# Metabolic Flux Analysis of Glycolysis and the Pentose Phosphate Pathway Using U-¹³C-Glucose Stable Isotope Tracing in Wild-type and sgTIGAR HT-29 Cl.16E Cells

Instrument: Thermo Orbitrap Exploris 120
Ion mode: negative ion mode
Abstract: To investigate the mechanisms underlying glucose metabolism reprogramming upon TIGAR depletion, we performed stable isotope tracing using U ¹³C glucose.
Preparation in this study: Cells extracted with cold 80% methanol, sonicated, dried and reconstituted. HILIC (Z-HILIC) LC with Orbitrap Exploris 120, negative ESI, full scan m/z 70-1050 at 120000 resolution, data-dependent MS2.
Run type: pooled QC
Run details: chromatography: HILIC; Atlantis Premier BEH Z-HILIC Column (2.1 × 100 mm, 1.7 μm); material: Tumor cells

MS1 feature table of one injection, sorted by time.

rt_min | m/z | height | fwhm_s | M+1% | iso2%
0.56 | 201.957 | 4.4e4 | 13 | - | -
0.56 | 321.101 | 2.4e4 | 4 | - | -
0.57 | 272.187 | 2.5e4 | 3 | - | -
0.58 | 159.114 | 2.0e4 | 16 | - | -
0.59 | 188.986 | 2.2e5 | 3 | 6 | -
0.59 | 213.964 | 4.5e4 | 3 | - | -
0.59 | 197.963 | 3.9e4 | 4 | - | -
0.59 | 248.961 | 3.6e4 | 3 | - | -
0.59 | 194.989 | 3.3e4 | 5 | - | -
0.59 | 152.978 | 3.1e4 | 3 | - | -
0.59 | 307.112 | 3.0e4 | 8 | 23 | -
0.59 | 154.974 | 2.8e4 | 3 | - | -
0.60 | 226.932 | 2.2e4 | 28 | - | -
0.63 | 268.942 | 2.0e4 | 22 | - | -
0.65 | 347.244 | 7.6e4 | 11 | 19 | -
0.67 | 241.083 | 7.8e4 | 10 | - | -
0.68 | 172.991 | 7.1e4 | 3 | - | -
0.68 | 177.903 | 4.0e4 | 24 | - | -
0.71 | 207.012 | 7.8e4 | 9 | - | -
0.74 | 174.023 | 3.8e4 | 8 | - | -
0.74 | 187.861 | 2.5e4 | 27 | - | -
0.77 | 200.014 | 2.9e4 | 8 | - | -
0.79 | 288.060 | 2.4e4 | 13 | - | -
0.82 | 285.126 | 5.0e4 | 7 | - | -
0.84 | 159.103 | 3.4e4 | 14 | - | -
0.87 | 232.859 | 1.4e5 | 2 | - | -
0.87 | 211.059 | 9.0e4 | 8 | 9 | -
0.87 | 178.880 | 5.8e4 | 3 | - | -
0.87 | 209.853 | 2.9e4 | 2 | - | -
0.87 | 180.879 | 2.7e4 | 2 | - | -
0.88 | 214.033 | 1.2e5 | 8 | 9 | -
0.88 | 187.014 | 2.2e4 | 6 | - | -
0.88 | 176.072 | 2.7e4 | 15 | - | -
0.88 | 233.041 | 2.5e4 | 8 | - | -
0.88 | 155.874 | 2.1e4 | 4 | - | -
0.89 | 165.078 | 1.8e5 | 6 | 8 | -
0.89 | 194.906 | 1.3e5 | 58 | - | -
0.89 | 254.076 | 6.8e4 | 10 | 9 | -
0.90 | 154.990 | 2.6e4 | 9 | - | -
0.91 | 171.012 | 3.0e4 | 5 | - | -
0.92 | 251.101 | 5.6e4 | 10 | - | -
0.92 | 169.087 | 3.9e4 | 28 | - | -
0.92 | 158.987 | 2.0e4 | 3 | - | -
0.93 | 263.013 | 2.4e4 | 30 | - | -
0.93 | 165.943 | 2.2e4 | 3 | - | -
0.94 | 227.067 | 3.3e4 | 7 | - | -
0.96 | 169.098 | 5.4e4 | 10 | 15 | -
0.96 | 249.981 | 3.8e4 | 5 | - | -
0.96 | 164.035 | 2.9e4 | 8 | - | -
0.97 | 250.989 | 9.5e4 | 6 | 12 | -
0.97 | 267.992 | 6.3e4 | 5 | - | -
0.98 | 345.126 | 6.9e4 | 5 | 21 | -
0.98 | 192.067 | 6.4e4 | 11 | - | -
0.98 | 277.064 | 3.4e4 | 5 | - | -
0.98 | 152.035 | 2.1e4 | 9 | - | -
1.00 | 168.999 | 2.9e4 | 6 | - | -
1.00 | 165.067 | 2.7e4 | 40 | - | -
1.00 | 204.924 | 2.4e4 | 53 | - | -
1.01 | 273.171 | 6.6e4 | 21 | 17 | -
1.01 | 150.989 | 4.7e4 | 5 | - | -
1.04 | 232.029 | 2.3e4 | 4 | - | -
1.05 | 157.087 | 9.1e4 | 23 | 10 | -
1.05 | 209.949 | 3.3e4 | 32 | - | -
1.05 | 198.904 | 2.8e4 | 32 | - | -
1.05 | 153.982 | 3.5e4 | 5 | - | -
1.05 | 175.098 | 3.1e4 | 16 | - | -
1.05 | 171.885 | 2.5e4 | 33 | - | -
1.06 | 158.082 | 1.2e5 | 10 | 9 | -
1.06 | 243.899 | 6.0e4 | 34 | - | -
1.06 | 227.997 | 5.6e4 | 3 | - | -
1.07 | 275.046 | 3.0e4 | 5 | - | -
1.07 | 281.089 | 2.7e4 | 8 | - | -
1.07 | 212.002 | 2.2e4 | 3 | - | -
1.08 | 208.065 | 5.3e4 | 9 | - | -
1.09 | 173.118 | 8.2e4 | 10 | - | -
1.09 | 193.087 | 3.2e4 | 97 | - | -
1.09 | 204.009 | 2.2e4 | 4 | - | -
1.09 | 287.051 | 2.3e5 | 6 | 12 | -
1.09 | 162.077 | 1.6e5 | 4 | 7 | -
1.09 | 290.026 | 1.6e5 | 5 | 12 | -
1.09 | 205.048 | 1.3e5 | 5 | 9 | -
1.09 | 391.005 | 8.2e4 | 10 | - | -
1.09 | 372.029 | 5.9e4 | 6 | - | -
1.09 | 203.087 | 5.4e4 | 14 | - | -
1.09 | 265.068 | 5.3e4 | 5 | - | -
1.09 | 263.006 | 5.2e4 | 5 | - | -
1.09 | 303.025 | 4.4e4 | 5 | - | -
1.09 | 241.025 | 3.8e4 | 5 | - | -
1.09 | 238.913 | 2.9e4 | 46 | - | -
1.09 | 389.121 | 2.9e4 | 4 | - | -
1.09 | 245.895 | 2.5e4 | 34 | - | -
1.09 | 201.071 | 2.0e4 | 6 | - | -
1.10 | 369.054 | 6.1e4 | 5 | 14 | -
1.10 | 282.992 | 4.3e4 | 5 | - | -
1.10 | 347.984 | 2.7e4 | 5 | 24 | -
1.11 | 304.979 | 3.1e4 | 15 | 23 | -
1.11 | 306.000 | 2.9e4 | 5 | - | -
1.12 | 161.914 | 5.0e4 | 45 | - | -
1.12 | 214.145 | 3.4e4 | 12 | - | -
1.12 | 265.004 | 2.0e4 | 5 | - | -
1.13 | 250.033 | 2.0e4 | 9 | - | -
1.14 | 243.135 | 2.3e4 | 12 | - | -
1.17 | 247.978 | 2.2e4 | 7 | - | -
1.18 | 246.008 | 1.5e5 | 4 | 9 | -
1.18 | 165.056 | 7.3e4 | 8 | 10 | -
1.19 | 242.013 | 2.6e4 | 4 | - | -
1.20 | 237.086 | 4.0e4 | 7 | - | -
1.20 | 227.997 | 2.2e4 | 4 | - | -
1.23 | 155.083 | 4.0e4 | 7 | - | -
1.23 | 243.171 | 2.7e4 | 14 | - | -
1.24 | 240.059 | 6.9e4 | 9 | - | -
1.25 | 302.066 | 9.4e4 | 6 | 12 | 29
1.25 | 185.082 | 2.0e4 | 14 | - | -
1.26 | 326.111 | 7.1e4 | 7 | 15 | -
1.26 | 271.106 | 3.7e4 | 6 | 19 | -
1.29 | 248.023 | 1.5e5 | 4 | 9 | 5
1.31 | 245.139 | 3.4e4 | 20 | - | -
1.31 | 331.959 | 2.4e4 | 58 | - | -
1.34 | 206.082 | 2.9e4 | 9 | - | -
1.35 | 211.883 | 1.9e5 | 3 | - | -
1.35 | 215.838 | 4.9e4 | 3 | - | -
1.35 | 224.803 | 4.5e4 | 3 | - | -
1.35 | 316.739 | 3.4e4 | 2 | - | -
1.35 | 226.801 | 3.4e4 | 3 | - | -
1.35 | 261.134 | 3.0e4 | 10 | - | -
1.35 | 226.830 | 2.2e4 | 3 | - | -
1.35 | 217.836 | 2.2e4 | 3 | - | -
1.36 | 236.093 | 9.2e4 | 11 | 14 | -
1.37 | 225.995 | 5.6e4 | 57 | - | -
1.38 | 248.997 | 8.3e4 | 5 | 10 | -
1.38 | 178.072 | 2.1e4 | 5 | - | -
1.39 | 202.108 | 2.0e5 | 9 | 12 | -
1.40 | 277.018 | 7.6e4 | 5 | 16 | -
1.40 | 153.031 | 6.7e4 | 5 | - | -
1.40 | 330.082 | 2.7e4 | 5 | - | -
1.41 | 325.065 | 1.4e5 | 5 | 13 | -
1.41 | 328.040 | 8.9e4 | 5 | 10 | -
1.41 | 152.035 | 8.2e4 | 5 | 10 | -
1.41 | 284.056 | 6.9e4 | 5 | 17 | 35
1.41 | 311.075 | 5.6e4 | 5 | 16 | 19
1.41 | 301.021 | 2.6e4 | 5 | - | -
1.41 | 251.089 | 2.2e4 | 5 | - | -
1.41 | 333.056 | 2.0e4 | 5 | - | -
1.42 | 205.073 | 8.1e4 | 5 | 11 | 13
1.42 | 159.103 | 7.6e4 | 8 | 9 | -
1.42 | 347.047 | 6.9e4 | 5 | 10 | -
1.42 | 164.058 | 4.3e4 | 5 | - | -
1.42 | 325.202 | 2.9e4 | 13 | - | -
1.42 | 215.093 | 2.0e4 | 9 | - | -
1.43 | 200.129 | 2.4e4 | 8 | - | -
1.45 | 387.026 | 5.0e4 | 60 | - | -
1.45 | 159.066 | 2.1e4 | 10 | - | -
1.46 | 276.943 | 4.5e4 | 59 | - | -
1.46 | 358.946 | 2.5e4 | 57 | - | -
1.46 | 201.113 | 2.3e4 | 14 | - | -
1.46 | 345.016 | 2.1e4 | 26 | - | -
1.46 | 280.978 | 2.0e4 | 40 | - | -
1.47 | 154.947 | 1.3e5 | 69 | - | -
1.47 | 172.958 | 1.1e5 | 61 | - | -
1.47 | 305.023 | 1.1e5 | 60 | - | -
1.47 | 203.033 | 7.1e4 | 5 | - | -
1.47 | 232.925 | 3.6e4 | 61 | - | -
1.47 | 173.963 | 3.0e4 | 4 | - | -
1.48 | 190.037 | 1.5e5 | 11 | 9 | -
1.48 | 277.044 | 5.6e4 | 9 | 13 | -
1.48 | 196.994 | 5.1e4 | 69 | - | -
1.48 | 246.981 | 4.7e4 | 58 | 10 | -
1.48 | 263.013 | 3.1e4 | 25 | - | -
1.48 | 206.007 | 2.2e4 | 5 | - | -
1.49 | 336.910 | 2.2e4 | 58 | - | -
1.50 | 223.021 | 1.3e5 | 60 | - | -
1.50 | 236.992 | 2.9e4 | 61 | - | -
1.50 | 251.079 | 4.2e4 | 5 | - | -
1.50 | 273.127 | 2.1e4 | 13 | - | -
1.51 | 328.984 | 2.9e4 | 58 | - | -
1.52 | 199.979 | 3.2e4 | 5 | - | -
1.54 | 239.040 | 3.3e4 | 4 | - | -
1.54 | 229.156 | 2.7e4 | 9 | - | -
1.54 | 299.007 | 2.3e4 | 11 | - | -
1.55 | 198.970 | 1.2e5 | 4 | - | -
1.55 | 161.063 | 8.4e4 | 4 | - | -
1.55 | 279.126 | 6.6e4 | 3 | - | -
1.55 | 294.023 | 4.3e4 | 4 | - | -
1.55 | 195.087 | 2.9e4 | 4 | - | -
1.55 | 217.989 | 2.4e4 | 4 | - | -
1.56 | 209.046 | 2.0e5 | 4 | 13 | -
1.56 | 233.103 | 1.1e5 | 9 | - | -
1.56 | 183.064 | 7.8e4 | 4 | - | -
1.56 | 172.098 | 4.3e4 | 7 | - | -
1.56 | 245.078 | 2.6e4 | 3 | - | -
1.56 | 186.038 | 2.5e4 | 4 | - | -
1.58 | 219.875 | 9.3e4 | 2 | - | -
1.58 | 216.881 | 6.4e4 | 5 | - | -
1.58 | 218.876 | 5.5e4 | 1 | - | -
1.58 | 187.861 | 3.8e4 | 1 | - | -
1.58 | 296.100 | 3.0e4 | 8 | - | -
1.58 | 170.884 | 3.0e4 | 4 | - | -
1.58 | 392.976 | 2.3e4 | 91 | - | -
1.58 | 159.887 | 2.2e4 | 6 | - | -
1.58 | 263.826 | 2.2e4 | 4 | - | -
